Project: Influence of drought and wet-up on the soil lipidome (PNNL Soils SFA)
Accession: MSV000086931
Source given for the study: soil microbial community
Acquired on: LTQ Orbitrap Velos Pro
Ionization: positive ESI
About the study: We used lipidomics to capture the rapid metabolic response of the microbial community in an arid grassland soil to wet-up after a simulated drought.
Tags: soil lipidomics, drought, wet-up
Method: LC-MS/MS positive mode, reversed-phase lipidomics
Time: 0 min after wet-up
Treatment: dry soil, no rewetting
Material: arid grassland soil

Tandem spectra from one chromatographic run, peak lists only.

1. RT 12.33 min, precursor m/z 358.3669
# m/z	Rel. Int.
227.128	0.04
235.052	0.02
236.146	0.01
274.048	0.02
289.339	0.01
298.284	0.01
301.275	0.01
302.179	0.02
303.117	0.01
322.368	0.01
340.296	0.12
341.200	0.04
348.998	0.01
358.364	1.00

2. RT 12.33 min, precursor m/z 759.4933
# m/z	Rel. Int.
210.929	0.05
257.150	0.28
275.137	0.04
349.231	0.14
485.238	1.00
553.249	0.21
567.278	0.06
623.507	0.05
683.609	0.04
701.610	0.08
703.325	0.04
723.552	0.07
740.697	0.10
741.554	0.34

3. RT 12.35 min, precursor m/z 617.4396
# m/z	Rel. Int.
144.985	0.14
177.011	1.00
251.054	0.05
543.525	0.04
549.424	0.04
599.493	0.23

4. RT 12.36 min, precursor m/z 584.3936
# m/z	Rel. Int.
393.218	0.12
411.223	0.23
461.328	0.21
479.290	0.12
498.457	0.14
499.311	0.36
515.381	0.10
516.365	0.30
541.331	0.18
542.385	0.26
548.493	0.10
565.473	0.35
566.469	1.00
567.378	0.62

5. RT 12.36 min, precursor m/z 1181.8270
# m/z	Rel. Int.
658.473	0.06
675.509	0.11
676.492	0.13
769.491	0.08
1035.925	0.05
1113.229	0.09
1121.831	0.06
1122.912	0.05
1124.612	0.05
1137.392	0.05
1146.010	0.19
1149.953	0.13
1163.833	1.00
1164.770	0.13

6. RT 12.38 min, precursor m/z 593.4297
# m/z	Rel. Int.
525.341	0.08
533.599	0.03
535.357	1.00
557.461	0.06
574.486	0.09
575.480	0.58

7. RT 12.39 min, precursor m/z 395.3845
# m/z	Rel. Int.
118.079	0.08
159.038	0.07
213.130	0.06
227.135	0.07
241.150	0.12
255.153	0.12
269.169	0.16
283.222	0.10
297.181	0.10
311.173	0.26
325.289	0.10
339.211	0.06
359.334	0.09
377.325	1.00

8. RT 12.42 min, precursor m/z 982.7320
# m/z	Rel. Int.
704.415	0.04
906.696	0.04
914.620	0.09
919.716	0.03
924.745	0.07
928.787	0.03
929.695	0.04
946.825	0.14
947.720	0.09
950.682	0.07
954.681	0.04
964.673	1.00
965.804	0.27
982.720	0.60

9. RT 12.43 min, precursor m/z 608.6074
# m/z	Rel. Int.
240.246	0.05
282.267	1.00
327.346	0.12
352.312	0.04
353.280	0.07
354.274	0.09
572.547	0.06
589.607	0.15
590.530	0.89

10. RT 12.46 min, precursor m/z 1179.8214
# m/z	Rel. Int.
627.434	0.07
675.369	0.05
676.501	0.12
1093.606	0.06
1103.829	0.05
1110.673	0.06
1111.824	0.06
1121.935	0.06
1135.800	0.12
1143.581	0.10
1147.868	0.07
1149.403	0.06
1161.792	1.00
1162.865	0.11

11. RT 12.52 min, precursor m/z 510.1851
# m/z	Rel. Int.
237.013	0.14
238.008	0.05
239.014	0.12
460.286	0.06
461.133	1.00

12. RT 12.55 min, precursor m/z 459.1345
# m/z	Rel. Int.
149.045	0.03
163.060	0.20
221.084	0.11
237.079	1.00
266.999	0.03
281.050	0.07
355.069	0.10

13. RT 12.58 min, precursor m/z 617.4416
# m/z	Rel. Int.
144.966	0.12
177.003	1.00
251.055	0.09
423.356	0.03
531.415	0.05
543.427	0.04
549.346	0.09
598.591	0.03
599.480	0.21

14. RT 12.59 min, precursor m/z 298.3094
# m/z	Rel. Int.
143.101	0.03
156.100	0.04
157.132	0.04
179.059	0.04
224.886	0.06
239.272	0.05
245.162	0.06
256.166	0.04
263.151	0.06
270.121	0.05
280.188	0.38
281.137	0.35
282.011	0.05
298.305	1.00

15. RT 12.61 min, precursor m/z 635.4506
# m/z	Rel. Int.
409.367	0.03
431.351	0.04
511.372	0.12
533.391	0.05
549.450	0.05
565.416	0.04
566.548	0.04
567.409	0.29
577.602	0.04
579.450	0.04
599.553	0.10
617.460	1.00
618.412	0.15

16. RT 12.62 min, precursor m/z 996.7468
# m/z	Rel. Int.
718.170	0.09
860.563	0.06
928.589	0.09
938.723	0.05
942.876	0.04
943.693	0.04
952.842	0.05
960.805	0.15
961.774	0.10
964.625	0.14
968.663	0.05
977.977	0.13
978.770	1.00
979.815	0.26

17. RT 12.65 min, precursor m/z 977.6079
# m/z	Rel. Int.
311.115	0.14
424.207	0.19
465.406	0.11
513.338	0.86
582.340	0.35
628.461	0.26
646.503	0.16
775.511	0.31
793.512	0.24
888.626	0.26
892.662	0.11
906.622	1.00
949.697	0.48
959.720	0.53

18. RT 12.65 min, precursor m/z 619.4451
# m/z	Rel. Int.
145.028	0.09
146.031	0.05
177.054	1.00
178.057	0.63
179.060	0.19
619.446	0.38

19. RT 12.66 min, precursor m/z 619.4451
# m/z	Rel. Int.
145.052	0.13
145.955	0.08
176.991	1.00
177.990	0.61
178.963	0.22
251.046	0.14
252.011	0.14
253.090	0.04
495.274	0.04
545.436	0.07
551.444	0.05
563.379	0.05
600.547	0.04
601.479	0.48

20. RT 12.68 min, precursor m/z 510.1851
# m/z	Rel. Int.
236.997	0.13
237.992	0.05
238.991	0.10
460.253	0.06
461.105	1.00

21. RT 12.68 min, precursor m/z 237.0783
# m/z	Rel. Int.
123.087	0.12
131.072	0.07
147.145	0.07
157.052	0.17
161.099	0.07
163.023	0.11
167.046	0.22
169.061	0.16
181.205	0.09
191.108	0.14
195.037	0.18
201.068	0.25
217.025	0.18
219.043	1.00

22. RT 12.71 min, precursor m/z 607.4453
# m/z	Rel. Int.
282.210	0.03
354.277	0.04
549.587	0.16
550.402	1.00
572.469	0.04
589.586	0.09
590.477	0.53
591.365	0.03

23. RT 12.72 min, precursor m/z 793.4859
# m/z	Rel. Int.
177.005	0.81
311.042	0.33
353.139	0.14
599.581	0.11
617.479	1.00
659.517	0.09
669.399	0.12
719.553	0.13
725.551	0.08
733.480	0.10
737.542	0.06
757.577	0.14
774.919	0.11
775.667	0.97

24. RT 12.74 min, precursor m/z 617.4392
# m/z	Rel. Int.
144.936	0.14
176.955	1.00
250.990	0.08
543.493	0.03
599.417	0.05

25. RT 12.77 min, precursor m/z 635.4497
# m/z	Rel. Int.
429.466	0.03
499.375	0.04
509.403	0.03
511.465	0.08
549.403	0.03
565.746	0.05
567.426	0.24
577.508	0.06
579.355	0.04
589.615	0.03
599.529	0.09
617.514	1.00
618.494	0.14

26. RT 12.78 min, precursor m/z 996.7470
# m/z	Rel. Int.
718.428	0.06
927.691	0.05
928.573	0.11
938.787	0.05
942.753	0.07
952.888	0.07
960.767	0.22
961.802	0.08
964.779	0.09
965.670	0.06
968.290	0.08
977.907	0.23
978.752	1.00
979.814	0.19

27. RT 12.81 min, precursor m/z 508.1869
# m/z	Rel. Int.
236.998	0.27
311.018	0.03
459.093	1.00
489.439	0.04
490.405	0.13

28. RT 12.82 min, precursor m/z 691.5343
# m/z	Rel. Int.
231.082	0.11
245.089	0.05
344.245	0.09
358.195	0.03
447.382	0.03
461.324	0.10
560.429	0.15
574.512	0.05
578.435	1.00
592.395	0.35
655.554	0.04
663.470	0.05
672.609	0.05
673.533	0.35

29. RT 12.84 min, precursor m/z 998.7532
# m/z	Rel. Int.
278.059	0.11
706.842	0.06
720.202	0.08
899.796	0.06
900.817	0.10
940.947	0.07
954.970	0.06
961.955	0.06
962.808	0.18
963.746	0.06
966.659	0.15
979.881	0.39
980.690	1.00
981.748	0.26

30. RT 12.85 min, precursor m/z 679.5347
# m/z	Rel. Int.
245.141	0.12
358.240	0.09
435.365	0.08
548.507	0.13
566.431	1.00
651.705	0.03
660.604	0.03
661.529	0.15

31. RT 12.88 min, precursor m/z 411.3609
# m/z	Rel. Int.
163.009	0.04
253.106	0.04
271.235	0.05
275.244	0.05
285.181	0.06
287.156	0.08
289.074	0.32
327.265	0.08
341.180	0.09
355.220	0.21
375.364	0.05
392.264	0.06
393.283	1.00
394.305	0.08

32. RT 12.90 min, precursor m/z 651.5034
# m/z	Rel. Int.
203.106	0.07
316.225	0.08
449.424	0.26
520.432	0.15
538.456	1.00
623.549	0.03
633.567	0.09

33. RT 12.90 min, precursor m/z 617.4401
# m/z	Rel. Int.
144.953	0.12
176.990	1.00
251.020	0.09
423.358	0.03
543.418	0.04
549.329	0.08
599.421	0.24

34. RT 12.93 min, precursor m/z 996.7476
# m/z	Rel. Int.
278.207	0.12
423.284	0.07
552.558	0.10
883.567	0.11
894.646	0.10
926.740	0.11
934.752	0.07
942.905	0.11
950.966	0.11
960.643	0.16
961.744	0.10
964.571	0.08
978.655	1.00
979.699	0.61

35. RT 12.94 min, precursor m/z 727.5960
# m/z	Rel. Int.
250.152	0.14
252.163	0.06
372.332	0.08
498.439	0.08
564.519	0.04
606.537	0.19
628.585	0.11
646.593	1.00
678.610	0.18
691.682	0.07
708.712	0.23
709.631	0.55
710.558	0.05
727.597	0.17

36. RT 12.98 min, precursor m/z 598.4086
# m/z	Rel. Int.
332.215	0.05
393.244	0.16
411.274	0.13
417.238	0.07
443.320	0.06
461.252	0.24
479.306	0.12
513.315	0.34
530.423	0.05
562.562	0.08
563.411	0.07
579.524	0.22
580.505	1.00
581.397	0.52

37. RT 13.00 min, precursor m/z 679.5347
# m/z	Rel. Int.
245.100	0.15
358.264	0.09
435.331	0.08
548.511	0.12
566.401	1.00
651.453	0.03
661.560	0.11

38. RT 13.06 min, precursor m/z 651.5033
# m/z	Rel. Int.
203.098	0.08
316.218	0.08
449.419	0.25
520.430	0.15
537.606	0.07
538.458	1.00
583.442	0.07
623.572	0.04
633.519	0.17

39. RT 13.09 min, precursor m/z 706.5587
# m/z	Rel. Int.
245.135	0.07
358.271	0.09
452.280	0.06
461.424	0.07
574.508	0.10
575.515	0.13
592.563	0.37
593.551	1.00
670.620	0.11
671.741	0.07
678.757	0.06
687.742	0.34
688.659	0.97
689.578	0.15

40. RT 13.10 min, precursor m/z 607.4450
# m/z	Rel. Int.
481.327	0.03
549.325	1.00
551.215	0.05
560.387	0.03
561.388	0.05
571.521	0.03
588.439	0.10
589.438	0.49
590.485	0.04

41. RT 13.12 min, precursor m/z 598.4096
# m/z	Rel. Int.
95.085	0.04
107.085	0.04
135.117	0.23
150.021	0.05
250.252	0.69
332.224	1.00
528.355	0.06
580.528	0.06

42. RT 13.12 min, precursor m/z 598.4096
# m/z	Rel. Int.
332.246	0.87
343.222	0.09
393.226	0.18
411.194	0.36
461.340	0.29
479.295	0.21
513.290	0.65
516.542	0.36
528.467	0.07
562.602	0.09
563.486	0.11
579.576	0.15
580.516	0.88
581.410	1.00

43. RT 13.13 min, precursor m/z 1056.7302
# m/z	Rel. Int.
592.350	0.04
625.474	0.03
643.392	0.36
661.402	1.00
891.725	0.05
1038.741	0.33

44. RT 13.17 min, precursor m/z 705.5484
# m/z	Rel. Int.
245.156	0.13
358.263	0.08
461.392	0.10
564.541	0.04
574.476	0.14
592.429	1.00
593.149	0.03
669.618	0.04
677.611	0.03
686.583	0.05
687.581	0.27

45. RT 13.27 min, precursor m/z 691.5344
# m/z	Rel. Int.
217.132	0.10
330.265	0.07
475.431	0.11
574.477	0.17
578.468	0.10
591.840	0.12
592.505	1.00
593.256	0.03
655.835	0.04
663.621	0.04
672.602	0.06
673.556	0.22

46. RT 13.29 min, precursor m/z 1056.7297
# m/z	Rel. Int.
592.283	0.04
625.411	0.04
643.358	0.38
647.415	0.06
661.408	1.00
675.582	0.03
679.482	0.03
891.713	0.05
1020.867	0.05
1038.720	0.55
1039.797	0.04

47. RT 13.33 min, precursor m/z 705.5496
# m/z	Rel. Int.
245.145	0.15
358.277	0.10
461.380	0.09
574.479	0.16
592.483	1.00
677.608	0.04
686.762	0.06
687.601	0.22

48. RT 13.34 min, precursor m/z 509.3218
# m/z	Rel. Int.
305.234	0.06
345.267	0.04
425.309	0.28
441.312	0.16
449.455	0.06
453.311	0.21
459.960	0.05
473.431	0.11
477.386	0.05
481.386	0.05
490.423	0.21
491.443	1.00
492.418	0.07
494.376	0.10

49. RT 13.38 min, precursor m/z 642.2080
# m/z	Rel. Int.
221.084	0.06
223.063	0.13
237.079	0.40
266.998	0.13
281.050	0.26
285.009	0.09
297.079	0.05
299.062	0.06
341.017	0.20
355.069	1.00
359.027	0.06
374.231	0.07
429.089	0.05
624.558	0.06

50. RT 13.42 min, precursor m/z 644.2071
# m/z	Rel. Int.
355.127	0.13
356.086	0.10
357.007	0.22
371.073	0.16
372.094	0.11
373.048	0.28
445.142	0.05
446.119	0.06
447.092	0.17
564.642	0.05
595.031	1.00
609.097	0.16
625.398	0.08
626.544	0.19

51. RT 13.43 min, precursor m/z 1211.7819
# m/z	Rel. Int.
536.327	0.17
676.380	0.13
712.799	0.03
713.435	0.22
822.418	0.03
823.517	0.25
826.489	0.44
935.871	0.11
936.606	0.75
1083.635	1.00
1193.838	0.23

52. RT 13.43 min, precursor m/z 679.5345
# m/z	Rel. Int.
231.127	0.10
344.260	0.09
449.422	0.08
562.487	0.14
566.477	0.06
580.453	1.00
651.544	0.04
661.595	0.07

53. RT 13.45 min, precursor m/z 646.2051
# m/z	Rel. Int.
357.034	0.16
358.098	0.10
359.026	0.10
373.122	0.21
374.096	0.09
375.132	0.17
449.183	0.10
595.205	0.08
597.030	1.00
603.593	0.12
610.517	0.09
611.319	0.15
627.578	0.26
628.493	0.64

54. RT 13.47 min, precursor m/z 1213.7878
# m/z	Rel. Int.
714.473	0.11
715.523	0.08
717.704	0.06
823.751	0.06
824.572	0.16
825.643	0.11
827.581	0.17
828.498	0.24
937.505	0.41
938.648	0.55
1084.742	0.31
1085.718	1.00
1177.961	0.09
1195.859	0.56

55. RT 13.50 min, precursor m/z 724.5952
# m/z	Rel. Int.
231.106	0.04
620.582	0.03
676.631	0.08
677.723	0.06
679.515	1.00
705.558	0.07
706.587	0.20

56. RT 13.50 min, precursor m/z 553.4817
# m/z	Rel. Int.
443.452	0.09
461.461	0.53
485.283	0.06
534.663	0.06
535.505	1.00
536.403	0.32

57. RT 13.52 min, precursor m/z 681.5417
# m/z	Rel. Int.
185.164	0.06
199.180	0.07
231.169	0.09
364.358	0.06
381.383	0.21
403.149	0.45
421.280	0.09
421.378	0.23
422.381	0.57
423.384	0.58
449.373	0.27
450.376	0.79
451.379	1.00
645.628	0.61

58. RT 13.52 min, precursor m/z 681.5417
# m/z	Rel. Int.
450.442	0.10
451.400	0.08
550.473	0.08
563.508	0.11
564.497	0.13
567.496	0.15
568.473	0.46
580.663	0.09
581.625	0.42
582.515	1.00
645.632	0.10
653.511	0.08
662.590	0.06
663.603	0.45

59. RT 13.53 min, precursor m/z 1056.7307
# m/z	Rel. Int.
592.399	0.07
625.336	0.03
643.436	0.43
661.412	1.00
662.015	0.03
891.664	0.04
1038.807	0.31

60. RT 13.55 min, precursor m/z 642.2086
# m/z	Rel. Int.
149.046	0.07
223.063	0.11
237.079	0.45
266.998	0.12
281.050	0.25
285.008	0.11
299.062	0.06
341.017	0.18
346.228	0.04
355.069	1.00
359.031	0.07
429.081	0.04
458.284	0.04
603.819	0.04

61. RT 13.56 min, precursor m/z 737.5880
# m/z	Rel. Int.
653.420	0.03
669.536	0.04
679.523	0.28
681.485	0.03
691.674	0.05
692.682	0.04
701.595	0.13
702.572	0.03
709.776	0.03
718.643	0.29
719.612	1.00
720.542	0.09

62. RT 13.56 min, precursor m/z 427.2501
# m/z	Rel. Int.
164.985	0.04
179.001	0.20
180.980	0.03
194.996	0.14
197.011	0.04
210.991	0.04
247.063	0.25
261.079	0.10
263.058	0.12
265.074	0.08
277.074	0.03
279.089	0.05
329.141	0.05
427.250	1.00

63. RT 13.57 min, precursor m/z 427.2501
# m/z	Rel. Int.
164.940	0.09
178.924	0.52
194.912	0.16
246.974	0.87
260.991	0.83
262.973	0.20
277.032	0.13
279.077	0.11
329.068	1.00
343.107	0.08
345.073	0.12
347.133	0.13
371.210	0.10
409.330	0.46

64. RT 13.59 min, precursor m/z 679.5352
# m/z	Rel. Int.
231.121	0.20
344.243	0.15
449.362	0.13
467.497	0.03
548.440	0.14
562.480	0.10
566.434	1.00
580.437	0.74
651.593	0.05
661.519	0.05

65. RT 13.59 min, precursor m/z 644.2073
# m/z	Rel. Int.
223.073	0.11
355.098	0.10
356.203	0.06
357.117	0.28
371.001	0.17
372.000	0.10
373.118	0.33
446.337	0.07
447.093	0.21
595.024	1.00
608.411	0.06
609.244	0.23
625.546	0.27
626.501	0.52

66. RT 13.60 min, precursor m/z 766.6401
# m/z	Rel. Int.
679.504	0.61
690.639	0.03
708.564	0.15
721.595	0.03
722.627	0.03
730.579	0.11
731.581	0.07
734.659	0.03
747.837	0.22
748.639	1.00
749.562	0.28

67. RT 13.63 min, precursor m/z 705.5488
# m/z	Rel. Int.
132.102	0.05
151.061	0.04
164.093	0.50
165.098	0.05
199.180	0.28
227.175	0.12
231.170	0.05
245.185	0.21
348.289	0.06
366.298	0.05
433.378	1.00
447.393	0.30
461.372	0.43
475.388	0.14

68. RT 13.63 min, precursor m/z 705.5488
# m/z	Rel. Int.
227.132	0.04
231.211	0.04
245.147	0.17
358.282	0.13
461.403	0.13
475.370	0.04
574.534	0.17
588.440	0.06
591.514	0.06
592.505	1.00
606.460	0.43
677.503	0.05
686.749	0.13
687.603	0.35

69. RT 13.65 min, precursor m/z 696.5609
# m/z	Rel. Int.
419.121	0.06
516.434	0.04
660.619	0.12
678.584	1.00
679.489	0.16

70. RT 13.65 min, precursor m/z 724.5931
# m/z	Rel. Int.
132.102	0.11
185.164	0.21
186.148	0.09
199.180	0.08
213.159	0.16
227.175	0.11
231.170	1.00
421.378	0.46
449.373	0.94
466.399	0.15
467.383	0.14
520.445	0.08
578.533	0.06
676.562	0.08

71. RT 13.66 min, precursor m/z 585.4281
# m/z	Rel. Int.
307.119	0.06
471.389	0.18
489.403	0.04
566.508	0.09
567.475	1.00

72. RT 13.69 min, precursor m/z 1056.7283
# m/z	Rel. Int.
592.494	0.03
629.437	0.07
643.391	0.33
647.398	0.18
661.410	1.00
891.704	0.05
1020.766	0.03
1038.783	0.38

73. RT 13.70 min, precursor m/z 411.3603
# m/z	Rel. Int.
157.059	0.08
163.126	0.05
253.231	0.05
257.240	0.05
271.241	0.05
275.296	0.07
281.246	0.06
317.321	0.06
327.345	0.05
341.235	0.06
355.296	0.08
383.403	0.06
393.346	0.99
411.365	1.00

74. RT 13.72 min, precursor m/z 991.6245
# m/z	Rel. Int.
283.084	0.08
311.090	0.12
424.237	0.13
479.469	0.10
497.397	0.07
513.291	0.87
642.460	0.23
660.416	0.16
789.494	0.31
807.509	0.26
902.619	0.25
920.572	1.00
963.680	0.44
973.611	0.42

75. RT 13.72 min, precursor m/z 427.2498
# m/z	Rel. Int.
164.985	0.10
179.001	0.40
180.980	0.08
194.995	0.28
197.011	0.07
210.990	0.09
247.063	0.41
261.079	0.13
263.058	0.21
265.073	0.13
277.073	0.04
279.089	0.07
329.141	0.06
427.249	1.00

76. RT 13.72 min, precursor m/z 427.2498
# m/z	Rel. Int.
165.064	0.09
178.941	0.49
194.968	0.16
247.009	0.70
261.045	1.00
262.975	0.14
277.031	0.13
279.108	0.12
329.096	0.93
343.198	0.15
345.171	0.11
347.201	0.12
371.215	0.17
409.368	0.50

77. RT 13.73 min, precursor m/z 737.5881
# m/z	Rel. Int.
669.374	0.06
678.908	0.03
679.582	0.14
691.619	0.05
700.738	0.03
701.610	0.14
702.601	0.04
705.593	0.03
718.771	0.34
719.611	1.00
720.662	0.13

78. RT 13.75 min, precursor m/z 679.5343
# m/z	Rel. Int.
231.108	0.16
344.221	0.13
449.345	0.10
548.404	0.13
562.471	0.06
566.438	1.00
580.442	0.48
651.661	0.04
661.562	0.07

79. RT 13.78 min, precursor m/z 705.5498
# m/z	Rel. Int.
231.088	0.13
344.234	0.11
475.386	0.14
493.349	0.03
574.465	0.14
588.456	0.08
592.440	1.00
605.596	0.03
606.472	0.45
677.494	0.05
687.572	0.10

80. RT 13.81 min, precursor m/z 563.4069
# m/z	Rel. Int.
341.250	0.08
371.235	0.08
427.301	0.14
439.327	0.13
495.358	1.00
544.530	0.04
545.458	0.22

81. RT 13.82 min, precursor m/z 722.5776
# m/z	Rel. Int.
409.448	0.03
582.374	0.04
620.503	0.05
654.440	0.11
664.546	0.05
666.513	0.05
686.641	0.10
687.589	0.04
690.607	0.03
694.608	0.04
703.766	0.25
704.632	1.00
705.548	0.31

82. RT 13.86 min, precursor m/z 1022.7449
# m/z	Rel. Int.
558.410	0.06
591.479	0.03
609.429	0.34
627.444	1.00
645.507	0.04
891.602	0.05
1004.797	0.26

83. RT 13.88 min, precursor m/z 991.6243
# m/z	Rel. Int.
283.079	0.09
311.053	0.13
424.198	0.16
479.366	0.12
513.260	0.99
642.424	0.31
660.447	0.18
789.491	0.35
807.481	0.32
902.635	0.27
920.000	0.09
920.632	1.00
963.667	0.53
973.704	0.56

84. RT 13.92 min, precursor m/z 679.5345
# m/z	Rel. Int.
213.069	0.03
231.102	0.16
344.216	0.13
449.355	0.11
548.416	0.20
566.433	1.00
580.426	0.21
643.563	0.04
651.581	0.04
660.747	0.11
661.601	0.31
662.513	0.04

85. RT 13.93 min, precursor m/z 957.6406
# m/z	Rel. Int.
249.157	0.07
277.152	0.09
390.225	0.10
479.346	0.85
642.491	0.24
660.540	0.17
755.583	0.33
773.554	0.32
844.637	0.09
868.620	0.26
886.073	0.12
886.715	1.00
929.730	0.47
939.745	0.43

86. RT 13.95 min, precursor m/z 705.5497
# m/z	Rel. Int.
231.112	0.10
344.252	0.09
475.424	0.11
574.494	0.16
588.476	0.04
592.459	1.00
605.910	0.03
606.534	0.30
677.526	0.05
686.673	0.05
687.593	0.25

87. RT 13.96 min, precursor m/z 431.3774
# m/z	Rel. Int.
272.173	0.03
315.228	0.04
371.395	0.03
385.366	0.05
393.337	0.04
394.332	0.05
395.322	0.49
411.378	0.05
412.341	0.12
413.338	1.00

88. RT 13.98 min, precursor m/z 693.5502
# m/z	Rel. Int.
245.161	0.14
358.255	0.09
449.396	0.08
562.525	0.14
579.866	0.12
580.490	1.00
665.534	0.04
675.601	0.05

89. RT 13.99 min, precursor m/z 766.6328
# m/z	Rel. Int.
380.372	0.37
381.375	0.11
439.450	0.11
440.509	0.05
693.658	0.07
706.617	0.06
708.631	0.10
721.768	0.03
730.678	0.13
731.688	0.05
734.649	0.05
747.781	0.21
748.676	1.00
749.593	0.33

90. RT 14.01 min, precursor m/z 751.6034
# m/z	Rel. Int.
184.073	0.46
208.752	0.12
236.149	0.20
245.186	0.25
380.319	0.12
421.374	0.15
449.371	0.25
456.371	0.14
474.378	1.00
475.382	0.61
494.344	0.12
512.355	0.48
513.361	0.29
555.208	0.11

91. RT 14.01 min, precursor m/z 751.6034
# m/z	Rel. Int.
457.449	0.06
474.300	0.22
475.460	0.07
512.353	0.06
683.363	0.06
691.289	0.05
693.556	0.76
705.677	0.05
706.613	0.26
715.617	0.14
719.545	0.06
732.816	0.25
733.618	1.00
734.648	0.11
